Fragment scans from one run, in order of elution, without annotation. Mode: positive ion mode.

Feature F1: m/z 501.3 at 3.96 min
mz	int
501.3	999
498.4	78
436.8	109
426.8	74
417.9	81
417.5	72
385.2	74
368.1	74
344.3	76
334.1	78
290.2	71
285.8	76
272.9	81
267.0	85

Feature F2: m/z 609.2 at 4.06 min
mz	int
609.2	675
607.4	377
607.2	318
592.2	364
591.2	999
492.3	245
486.7	337
459.5	284
435.7	245
420.9	278
390.8	284
378.8	265
291.2	457
247.0	364

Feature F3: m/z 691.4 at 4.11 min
mz	int
691.4	999
689.3	384
649.1	208
616.8	145
543.7	149
527.3	259
526.8	129
523.5	180
503.1	204
478.2	165
410.9	200
395.3	141
392.1	129
310.9	145

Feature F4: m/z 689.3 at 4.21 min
mz	int
689.3	999
594.1	85
566.5	85
550.5	74
549.8	74
528.3	176
527.3	205
510.3	78
466.1	74
433.8	82
422.7	80
412.8	87
405.9	89
314.9	80

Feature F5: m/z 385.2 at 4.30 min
mz	int
385.2	999
330.5	169
323.9	152
303.5	152
302.9	195
299.9	161
293.0	169
289.5	152
266.9	182
254.9	161
246.9	161
236.4	169
231.4	169
146.9	169

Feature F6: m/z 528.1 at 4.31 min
mz	int
528.1	999
526.3	182
470.1	147
467.3	206
463.8	154
432.4	140
431.4	157
411.5	133
404.8	182
393.8	171
339.0	129
331.2	133
324.4	143
264.1	157

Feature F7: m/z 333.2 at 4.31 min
mz	int
309.2	226
308.9	237
308.8	226
294.9	406
290.9	412
286.9	305
276.9	384
275.9	209
258.9	999
255.4	305
252.9	305
246.4	412
204.9	203
194.9	265

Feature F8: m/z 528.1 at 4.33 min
mz	int
528.3	353
528.1	999
476.8	233
452.8	255
422.4	266
414.1	223
413.0	402
407.5	293
364.5	233
358.6	244
351.2	239
340.9	255
334.9	217
312.8	250

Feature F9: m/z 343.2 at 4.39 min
mz	int
343.2	651
291.4	161
290.9	182
285.4	227
268.4	217
263.0	187
255.9	172
247.9	182
241.2	207
240.2	999
236.0	166
228.8	207
226.9	187
193.9	212

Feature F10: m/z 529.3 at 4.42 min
mz	int
529.3	999
527.3	427
492.9	175
484.8	204
452.8	149
452.2	149
436.8	182
428.9	167
394.9	141
376.3	145
365.0	149
354.9	160
320.9	160
291.4	182

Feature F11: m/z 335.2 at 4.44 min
mz	int
335.2	161
315.6	141
301.9	216
299.9	151
294.9	721
291.9	172
277.9	148
276.9	999
269.9	144
260.9	179
258.9	762
252.9	151
249.0	158
245.9	168

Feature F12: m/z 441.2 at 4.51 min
mz	int
441.2	999
401.2	177
370.9	141
360.9	115
358.5	124
352.9	111
341.9	111
334.9	128
333.8	118
313.2	118
293.9	118
279.9	124
268.4	118
221.9	141

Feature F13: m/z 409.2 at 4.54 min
mz	int
409.2	999
368.9	245
341.2	279
340.0	258
335.1	279
330.9	279
328.2	394
312.2	320
305.5	238
299.9	272
291.9	353
277.5	251
266.4	238
261.2	265

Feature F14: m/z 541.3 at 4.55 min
mz	int
541.3	999
488.5	89
461.3	66
455.1	72
447.4	70
428.9	177
418.4	70
410.9	66
408.2	72
402.3	70
342.8	72
322.2	66
314.9	100
258.1	66

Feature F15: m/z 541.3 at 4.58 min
mz	int
541.3	999
539.2	232
474.8	232
428.9	193
424.8	179
424.4	183
410.9	232
399.5	193
364.6	217
362.8	193
344.2	212
308.9	188
255.9	208
148.1	198

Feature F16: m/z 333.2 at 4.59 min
mz	int
300.4	304
294.9	825
290.9	478
276.9	442
272.9	311
270.9	311
258.9	999
256.9	369
255.4	253
254.9	615
252.9	478
236.4	275
209.4	311
208.9	297

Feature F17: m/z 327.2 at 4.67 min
mz	int
327.2	999
289.6	185
281.9	159
279.9	138
274.6	164
268.4	155
252.4	146
251.0	138
247.9	138
242.9	151
224.9	168
215.9	159
206.9	164
200.4	194

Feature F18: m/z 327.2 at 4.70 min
mz	int
327.2	999
320.0	87
294.5	82
285.4	102
275.0	85
271.4	94
254.9	116
252.2	82
251.9	157
249.9	94
235.4	80
226.5	82
206.9	80
205.4	82

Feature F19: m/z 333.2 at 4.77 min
mz	int
333.2	449
308.9	340
301.9	282
294.9	999
292.0	297
290.9	297
281.0	297
276.9	789
271.9	282
258.9	724
252.4	297
250.9	376
246.4	268
206.9	297

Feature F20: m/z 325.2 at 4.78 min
mz	int
318.9	323
306.4	301
301.8	301
290.9	999
263.9	309
260.9	360
254.9	272
246.4	279
245.9	272
243.0	507
238.4	279
237.4	360
232.9	279
177.9	353

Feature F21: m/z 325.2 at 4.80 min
mz	int
325.2	999
320.9	309
310.9	242
291.9	478
288.8	272
266.9	242
262.9	242
258.4	248
249.9	218
243.0	497
237.4	224
227.9	218
217.9	206
205.9	248

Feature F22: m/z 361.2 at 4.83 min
mz	int
361.2	999
337.0	139
331.2	147
320.2	387
319.2	182
311.9	176
298.9	166
290.9	230
282.9	150
275.9	155
274.9	139
274.2	118
270.9	134
266.9	144

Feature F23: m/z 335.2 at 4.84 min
mz	int
335.2	999
333.2	500
299.9	542
294.9	342
286.9	421
284.2	271
276.9	771
273.2	271
272.2	392
263.9	285
258.9	792
256.4	314
255.9	350
245.9	450

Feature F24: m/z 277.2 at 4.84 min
mz	int
273.6	183
272.9	248
253.0	154
250.0	154
243.9	171
237.9	254
237.0	154
235.9	154
235.0	538
218.9	230
217.9	248
216.9	426
200.9	171
198.9	999

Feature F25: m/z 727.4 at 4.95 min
mz	int
727.4	999
696.4	38
695.4	43
663.3	21
623.3	33
414.2	20
413.2	54
381.2	65
369.2	68
367.2	25
338.2	29
337.2	160
261.1	22
207.1	29

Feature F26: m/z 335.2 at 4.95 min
mz	int
335.2	640
333.2	302
312.9	436
307.9	302
303.2	302
294.9	520
294.2	274
286.9	443
277.9	619
276.9	999
270.9	324
261.4	295
258.9	605
252.9	478

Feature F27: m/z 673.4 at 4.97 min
mz	int
673.5	58
610.8	83
555.0	58
535.8	60
505.6	68
503.3	60
456.2	60
359.2	190
300.1	62
284.2	201
283.2	999
253.1	65
207.1	359
177.1	591

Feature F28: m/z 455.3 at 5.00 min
mz	int
455.3	999
453.2	33
425.3	42
424.2	27
423.2	114
411.2	29
381.2	37
370.9	54
368.9	29
357.6	33
352.5	27
330.9	27
302.4	29
266.9	29

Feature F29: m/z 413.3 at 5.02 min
mz	int
411.2	999
391.8	126
368.9	230
367.1	140
353.5	137
334.9	140
321.8	133
316.9	244
277.9	140
266.4	126
251.9	151
243.1	205
236.9	151
202.1	151

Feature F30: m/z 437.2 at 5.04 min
mz	int
437.2	999
378.9	83
368.9	67
347.2	66
346.1	60
332.9	47
329.2	52
326.2	82
309.2	67
284.2	79
254.1	122
253.1	111
209.1	44
177.1	158

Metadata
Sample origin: Cyanobacteria
MS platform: microTOF LC
Preparation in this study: Crude extracts and 75% and 100% MeOH fractions after C8 chromatography; analysed by LC-MS on a microTOF LC instrument.
Sample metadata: material: culture extract; method: microTOF LC; setting: freshwater
Title: Freshwater Cyanobacteria Crudes and Fractions University of Hawaii at Manoa
MassIVE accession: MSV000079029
